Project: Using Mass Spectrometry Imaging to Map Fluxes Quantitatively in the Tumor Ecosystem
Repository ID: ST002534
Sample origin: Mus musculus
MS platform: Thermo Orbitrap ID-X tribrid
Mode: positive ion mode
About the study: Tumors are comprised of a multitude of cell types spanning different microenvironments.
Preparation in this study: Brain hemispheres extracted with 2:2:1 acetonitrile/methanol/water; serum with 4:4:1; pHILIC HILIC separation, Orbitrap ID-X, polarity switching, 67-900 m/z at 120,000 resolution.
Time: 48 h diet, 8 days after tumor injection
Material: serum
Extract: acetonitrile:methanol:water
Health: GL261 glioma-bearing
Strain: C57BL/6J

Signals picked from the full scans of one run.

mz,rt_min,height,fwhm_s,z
302.905,13.80,7.3e3,17,-
234.912,13.83,6.5e4,12,-
274.903,13.83,6.3e4,17,-
128.958,13.83,5.9e4,21,-
234.925,13.83,5.5e4,19,-
380.900,13.83,4.5e4,19,-
168.950,13.83,3.1e4,19,-
466.856,13.83,3.1e4,17,-
340.871,13.83,2.9e4,14,-
274.899,13.83,2.4e4,21,-
173.408,13.83,1.6e4,23,-
274.927,13.83,1.4e4,12,-
261.131,13.83,1.4e4,25,-
380.863,13.83,1.3e4,12,-
102.974,13.83,1.2e4,19,-
274.925,13.83,1.2e4,8,-
559.856,13.83,1.2e4,14,-
104.008,13.83,8.6e3,23,-
790.775,13.83,8.0e3,23,-
717.332,13.83,7.1e3,10,-
168.953,13.83,6.7e3,10,-
308.886,13.83,6.2e3,21,-
203.223,13.83,5.7e3,17,-
596.829,13.83,4.6e3,17,-
266.897,13.83,4.4e3,8,-
95.219,13.83,4.3e3,10,-
614.811,13.86,1.6e5,14,1
548.865,13.86,1.4e5,19,1
738.812,13.86,1.2e5,14,1
128.957,13.86,1.1e5,17,-
698.794,13.86,1.0e5,14,1
464.883,13.86,8.5e4,19,-
884.795,13.86,8.1e4,14,1
822.794,13.86,8.0e4,14,1
526.883,13.86,7.3e4,19,-
314.903,13.86,7.1e4,17,-
694.848,13.86,6.2e4,17,1
636.793,13.86,5.9e4,14,-
778.830,13.86,5.7e4,19,1
696.821,13.86,5.2e4,12,-
